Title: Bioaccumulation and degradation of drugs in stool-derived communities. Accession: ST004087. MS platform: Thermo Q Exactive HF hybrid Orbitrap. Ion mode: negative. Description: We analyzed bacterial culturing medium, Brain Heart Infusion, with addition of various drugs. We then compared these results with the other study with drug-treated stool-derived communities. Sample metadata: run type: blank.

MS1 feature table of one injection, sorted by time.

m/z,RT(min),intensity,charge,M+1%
433.012,1.24,3.4e4,-,-
431.016,1.24,3.3e4,-,-
329.043,1.24,3.2e4,-,-
200.033,1.24,2.9e4,-,-
159.939,1.24,2.8e4,-,-
477.038,1.24,2.4e4,-,-
269.022,1.25,4.0e4,-,-
377.024,1.25,3.8e4,-,-
164.035,1.25,3.6e4,-,-
203.013,1.25,3.6e4,-,-
339.027,1.25,3.3e4,-,-
289.029,1.25,3.0e4,-,-
327.027,1.25,2.6e4,-,-
293.025,1.25,3.7e4,-,-
225.015,1.25,3.2e4,-,-
391.023,1.25,2.4e4,-,-
377.044,1.25,2.3e4,-,-
177.903,1.26,6.9e4,-,-
325.031,1.26,3.9e4,-,-
275.014,1.26,3.2e4,-,-
198.954,1.26,2.6e4,-,-
409.014,1.26,2.2e4,-,-
305.005,1.26,4.0e4,-,-
108.045,1.26,2.9e4,-,-
415.041,1.26,2.8e4,-,-
379.022,1.27,3.1e4,-,-
143.071,1.27,3.0e4,-,-
192.932,1.27,3.0e4,-,-
375.028,1.27,2.9e4,-,-
200.950,1.27,2.7e4,-,-
349.030,1.27,3.6e4,-,-
411.029,1.27,3.1e4,-,-
150.001,1.27,2.9e4,-,-
182.006,1.27,2.7e4,-,-
156.030,1.27,2.7e4,-,-
212.916,1.27,2.5e4,-,-
461.044,1.28,3.0e4,-,-
248.999,1.28,2.9e4,-,-
82.040,1.28,2.2e4,-,-
261.018,1.28,3.3e4,-,-
134.894,1.28,3.2e4,-,-
425.025,1.28,3.1e4,-,-
294.831,1.28,2.7e4,-,-
247.020,1.28,2.7e4,-,-
187.061,1.29,4.5e4,-,-
293.006,1.29,3.9e4,-,-
375.845,1.29,3.7e4,-,-
399.027,1.29,3.6e4,-,-
359.033,1.29,3.6e4,-,-
349.049,1.29,3.6e4,-,-
278.188,1.29,3.5e4,-,-
387.842,1.29,3.0e4,-,-
263.035,1.29,3.0e4,-,-
581.526,1.29,4.0e4,-,-
435.027,1.29,3.3e4,-,-
105.018,1.29,3.3e4,-,-
122.975,1.29,2.9e4,-,-
104.953,1.29,2.4e4,-,-
96.959,1.30,1.2e5,-,-
315.833,1.30,1.1e5,-,-
317.830,1.30,8.4e4,-,-
119.946,1.30,5.4e4,-,-
164.016,1.30,4.0e4,-,-
312.172,1.30,3.9e4,-,-
357.018,1.30,3.1e4,-,-
393.018,1.30,3.1e4,-,-
109.029,1.30,3.0e4,-,-
224.908,1.30,2.7e4,-,-
479.034,1.30,2.6e4,-,-
200.034,1.30,2.4e4,-,-
232.925,1.30,2.3e4,-,-
128.009,1.30,5.8e4,-,-
190.882,1.30,3.3e4,-,-
134.013,1.30,3.1e4,-,-
324.993,1.30,2.4e4,-,-
199.805,1.31,5.5e4,-,-
217.071,1.31,4.9e4,-,-
153.055,1.31,3.5e4,-,-
124.954,1.31,3.4e4,-,-
200.950,1.31,3.3e4,-,-
242.989,1.31,2.7e4,-,-
157.050,1.31,9.2e4,-,-
317.023,1.31,5.2e4,-,-
121.040,1.31,4.3e4,-,-
185.006,1.31,3.5e4,-,-
108.045,1.31,3.2e4,-,-
110.024,1.31,3.0e4,-,-
469.030,1.31,2.9e4,-,-
212.916,1.31,2.7e4,-,-
185.865,1.31,2.6e4,-,-
201.124,1.32,2.9e4,-,-
85.003,1.32,2.9e4,-,-
201.018,1.32,2.8e4,-,-
383.034,1.33,3.9e4,-,-
162.016,1.33,3.7e4,-,-
94.029,1.33,3.3e4,-,-
255.007,1.33,3.2e4,-,-
431.033,1.33,2.8e4,-,-
180.027,1.33,2.8e4,-,-
307.856,1.33,2.8e4,-,-
235.908,1.33,2.4e4,-,-
115.943,1.33,2.3e4,-,-
150.055,1.33,6.8e4,-,-
609.558,1.33,3.4e4,-,-
147.006,1.33,3.3e4,-,-
242.907,1.33,2.9e4,-,-
100.952,1.33,2.9e4,-,-
265.851,1.33,2.8e4,-,-
391.002,1.33,2.5e4,-,-
134.014,1.33,2.5e4,-,-
116.920,1.33,1.4e5,-,-
196.022,1.33,4.5e4,-,-
451.039,1.33,3.9e4,-,-
327.859,1.33,3.5e4,-,-
245.024,1.33,3.1e4,-,-
198.018,1.33,2.8e4,-,-
156.030,1.33,2.7e4,-,-
439.040,1.33,2.6e4,-,-
357.018,1.33,2.6e4,-,-
221.089,1.33,2.3e4,-,-
69.005,1.33,2.3e4,-,-
255.822,1.34,2.5e5,-,-
132.923,1.34,7.4e4,-,-
285.017,1.34,5.7e4,-,-
203.056,1.34,5.1e4,-,-
356.999,1.34,4.4e4,-,-
92.025,1.34,4.1e4,-,-
219.845,1.34,3.9e4,-,-
431.016,1.34,3.8e4,-,-
225.015,1.34,3.4e4,-,-
297.018,1.34,3.4e4,-,-
473.282,1.34,3.3e4,-,-
407.034,1.34,3.3e4,-,-
383.051,1.34,3.2e4,-,-
391.022,1.34,3.1e4,-,-
115.897,1.34,2.3e4,-,-
265.031,1.34,4.8e4,-,-
185.002,1.34,4.0e4,-,-
393.019,1.34,3.9e4,-,-
353.005,1.34,3.4e4,-,-
212.910,1.34,3.2e4,-,-
389.006,1.34,3.1e4,-,-
417.037,1.34,3.1e4,-,-
164.996,1.34,3.1e4,-,-
411.046,1.34,3.1e4,-,-
120.990,1.34,3.0e4,-,-
387.842,1.34,2.9e4,-,-
206.988,1.34,2.9e4,-,-
134.894,1.34,2.8e4,-,-
233.024,1.34,2.7e4,-,-
229.072,1.34,2.3e4,-,-
401.042,1.35,4.2e4,-,-
247.020,1.35,3.6e4,-,-
433.048,1.35,3.6e4,-,-
92.927,1.35,3.5e4,-,-
388.841,1.35,3.3e4,-,-
197.002,1.35,3.3e4,-,-
289.029,1.35,3.1e4,-,-
431.052,1.35,3.0e4,-,-
417.018,1.35,2.9e4,-,-
265.989,1.35,2.9e4,-,-
122.975,1.35,2.8e4,-,-
164.035,1.35,2.8e4,-,-
461.026,1.35,2.6e4,-,-
192.023,1.35,3.1e4,-,-
140.996,1.35,2.8e4,-,-
198.954,1.35,2.7e4,-,-
170.944,1.36,4.3e4,-,-
397.014,1.36,2.2e4,-,-
145.013,1.36,7.5e4,-,-
102.956,1.36,7.1e4,-,-
126.019,1.36,3.0e4,-,-
166.996,1.36,2.7e4,-,-
479.034,1.36,2.4e4,-,-
130.957,1.37,3.7e4,-,-
224.908,1.37,2.6e4,-,-
308.998,1.37,6.5e4,-,-
119.024,1.37,3.7e4,-,-
142.928,1.37,3.6e4,-,-
182.006,1.37,2.9e4,-,-
112.040,1.37,2.5e4,-,-
100.952,1.37,2.5e4,-,-
223.908,1.38,4.7e4,-,-
329.043,1.38,3.3e4,-,-
453.018,1.38,2.9e4,-,-
403.021,1.38,4.6e4,-,-
215.051,1.38,4.0e4,-,-
185.006,1.38,2.7e4,-,-
185.081,1.38,2.7e4,-,-
98.938,1.39,7.2e4,-,-
293.006,1.39,3.4e4,-,-
148.918,1.39,3.2e4,-,-
117.918,1.39,3.0e4,-,-
137.024,1.39,8.9e4,-,-
345.018,1.39,4.3e4,-,-
134.894,1.39,3.5e4,-,-
105.019,1.39,3.3e4,-,-
433.012,1.39,3.3e4,-,-
137.986,1.39,3.1e4,-,-
361.031,1.39,2.7e4,-,-
274.996,1.39,5.9e4,-,-
265.011,1.39,5.1e4,-,-
248.999,1.39,3.9e4,-,-
339.026,1.39,3.6e4,-,-
242.907,1.39,3.3e4,-,-
467.034,1.39,3.1e4,-,-
202.993,1.39,3.1e4,-,-
164.996,1.39,2.8e4,-,-
207.051,1.39,2.2e4,-,-
249.019,1.40,4.1e4,-,-
417.037,1.40,3.9e4,-,-
191.928,1.40,3.5e4,-,-
159.938,1.40,3.1e4,-,-
409.050,1.40,3.0e4,-,-
115.942,1.40,2.1e4,-,-
101.933,1.41,1.2e5,-,-
125.005,1.41,3.1e4,-,-
252.994,1.41,2.9e4,-,-
309.019,1.41,2.9e4,-,-
142.992,1.41,2.8e4,-,-
358.995,1.41,2.7e4,-,-
389.025,1.41,2.5e4,-,-
363.045,1.41,2.3e4,-,-
124.954,1.41,4.1e4,-,-
327.027,1.41,3.5e4,-,-
365.007,1.41,2.8e4,-,-
120.056,1.41,2.6e4,-,-
175.018,1.41,2.6e4,-,-
94.980,1.41,6.7e4,-,-
311.015,1.41,4.6e4,-,-
243.006,1.41,4.2e4,-,-
383.034,1.41,3.4e4,-,-
200.950,1.41,3.3e4,-,-
187.038,1.41,3.3e4,-,-
341.025,1.41,3.2e4,-,-
463.040,1.41,2.2e4,-,-
99.925,1.42,1.4e5,-,-
187.018,1.42,5.9e4,-,-
273.891,1.42,4.2e4,-,-
457.032,1.42,3.2e4,-,-
278.188,1.42,3.2e4,-,-
199.002,1.42,3.1e4,-,-
178.993,1.42,2.9e4,-,-
162.998,1.42,2.6e4,-,-
425.025,1.42,2.6e4,-,-
118.992,1.42,5.1e4,-,-
109.010,1.42,4.7e4,-,-
140.035,1.42,3.8e4,-,-
381.036,1.42,3.4e4,-,-
241.910,1.42,3.3e4,-,-
215.056,1.42,3.1e4,-,-
192.932,1.42,2.6e4,-,-
193.009,1.42,6.4e4,-,-
286.996,1.42,5.3e4,-,-
285.037,1.42,4.8e4,-,-
203.013,1.42,4.0e4,-,-
265.031,1.42,4.0e4,-,-
443.035,1.42,2.6e4,-,-
361.031,1.42,2.4e4,-,-
461.026,1.42,2.3e4,-,-
68.984,1.42,2.3e4,-,-
213.879,1.43,8.9e4,-,-
264.992,1.43,4.2e4,-,-
158.846,1.43,3.2e4,-,-
85.003,1.43,2.5e4,-,-
113.925,1.43,6.3e4,-,-
269.022,1.43,4.4e4,-,-
301.048,1.43,4.2e4,-,-
367.003,1.43,4.2e4,-,-
331.002,1.43,3.3e4,-,-
121.010,1.43,3.2e4,-,-
479.034,1.43,3.0e4,-,-
152.035,1.43,3.0e4,-,-
150.001,1.43,3.0e4,-,-
158.987,1.43,2.8e4,-,-
128.009,1.44,4.2e4,-,-
399.046,1.44,2.4e4,-,-
86.024,1.44,2.4e4,-,-
161.002,1.45,3.8e4,-,-
391.002,1.45,2.6e4,-,-
105.018,1.45,2.6e4,-,-
320.999,1.45,3.5e4,-,-
102.931,1.46,3.6e4,-,-
118.924,1.46,3.1e4,-,-
128.061,1.46,2.8e4,-,-
315.009,1.46,3.6e4,-,-
219.045,1.46,2.5e4,-,-
122.975,1.46,2.3e4,-,-
145.923,1.47,8.0e4,-,-
235.020,1.47,5.0e4,-,-
218.988,1.47,4.0e4,-,-
411.046,1.47,3.6e4,-,-
168.991,1.47,3.4e4,-,-
383.051,1.47,3.1e4,-,-
187.038,1.47,3.0e4,-,-
164.996,1.47,2.8e4,-,-
421.012,1.47,2.5e4,-,-
128.009,1.47,4.2e4,-,-
333.037,1.47,3.6e4,-,-
126.019,1.47,3.5e4,-,-
147.006,1.47,3.3e4,-,-
147.066,1.47,3.2e4,-,-
200.034,1.47,2.9e4,-,-
77.003,1.47,2.9e4,-,-
201.124,1.47,2.6e4,-,-
249.019,1.47,5.5e4,-,-
379.040,1.47,4.2e4,-,-
361.012,1.47,4.2e4,-,-
325.031,1.47,3.6e4,-,-
357.018,1.47,3.6e4,-,-
609.557,1.47,3.0e4,-,-
92.927,1.47,2.8e4,-,-
330.807,1.47,2.7e4,-,-
83.024,1.47,2.4e4,-,-
325.184,1.48,2.1e5,-,-
339.200,1.48,1.2e5,1,27
312.172,1.48,5.0e4,-,-
401.006,1.48,4.1e4,-,-
267.026,1.48,3.7e4,-,-
333.055,1.48,3.2e4,-,-
459.047,1.48,3.1e4,-,-
333.001,1.48,2.9e4,-,-
163.021,1.48,2.8e4,-,-
264.947,1.48,2.8e4,-,-
188.997,1.48,9.5e4,-,-
427.041,1.48,4.3e4,-,-
349.049,1.48,3.5e4,-,-
250.995,1.48,2.7e4,-,-
242.989,1.48,2.7e4,-,-
183.007,1.49,4.3e4,-,-
297.018,1.49,3.2e4,-,-
143.071,1.49,3.2e4,-,-
447.047,1.49,2.2e4,-,-
145.007,1.49,5.1e4,-,-
221.082,1.49,4.7e4,-,-
437.024,1.49,3.9e4,-,-
245.024,1.49,3.5e4,-,-
327.859,1.49,3.1e4,-,-
206.007,1.49,2.8e4,-,-
377.044,1.49,2.7e4,-,-
317.043,1.50,5.1e4,-,-
337.012,1.50,4.7e4,-,-
326.188,1.50,4.0e4,-,-
379.022,1.50,3.7e4,-,-
162.998,1.50,3.4e4,-,-
158.987,1.50,3.1e4,-,-
443.016,1.50,2.9e4,-,-
411.029,1.50,2.9e4,-,-
311.169,1.50,2.6e5,-,-
297.153,1.50,1.1e5,-,-
253.030,1.50,5.7e4,-,-
269.042,1.50,5.3e4,-,-
351.045,1.50,4.7e4,-,-
263.014,1.50,4.6e4,-,-
367.021,1.50,3.8e4,-,-
120.990,1.50,3.7e4,-,-
433.012,1.50,3.5e4,-,-
391.002,1.50,3.4e4,-,-
103.919,1.50,3.3e4,-,-
144.041,1.50,3.1e4,-,-
245.004,1.50,3.0e4,-,-
483.028,1.50,2.4e4,-,-
137.024,1.51,8.5e4,-,-
205.029,1.51,8.5e4,-,-
204.993,1.51,7.8e4,-,-
244.985,1.51,4.9e4,-,-
319.021,1.51,4.8e4,-,-
140.996,1.51,4.7e4,-,-
429.037,1.51,4.7e4,-,-
325.011,1.51,4.4e4,-,-
355.003,1.51,3.8e4,-,-
293.006,1.51,3.7e4,-,-
334.997,1.51,3.5e4,-,-
263.035,1.51,3.3e4,-,-
449.043,1.51,3.3e4,-,-
68.984,1.51,3.2e4,-,-
200.093,1.51,2.9e4,-,-
421.031,1.51,2.8e4,-,-
451.022,1.51,2.7e4,-,-
145.086,1.51,4.2e4,-,-
329.043,1.51,4.2e4,-,-
299.077,1.51,4.0e4,-,-
399.027,1.51,4.0e4,-,-
299.032,1.51,3.7e4,-,-
417.019,1.51,3.5e4,-,-
336.993,1.51,3.5e4,-,-
148.918,1.51,3.3e4,-,-
242.176,1.51,3.2e4,-,-
324.993,1.51,2.8e4,-,-
117.015,1.51,2.4e4,-,-
133.007,1.51,2.3e4,-,-
217.013,1.52,5.1e4,-,-
347.016,1.52,3.8e4,-,-
153.016,1.52,3.4e4,-,-
353.006,1.52,2.9e4,-,-
485.026,1.52,2.7e4,-,-
206.988,1.53,3.7e4,-,-
98.906,1.53,2.7e4,-,-
319.231,1.53,1.0e5,-,-
305.005,1.53,4.6e4,-,-
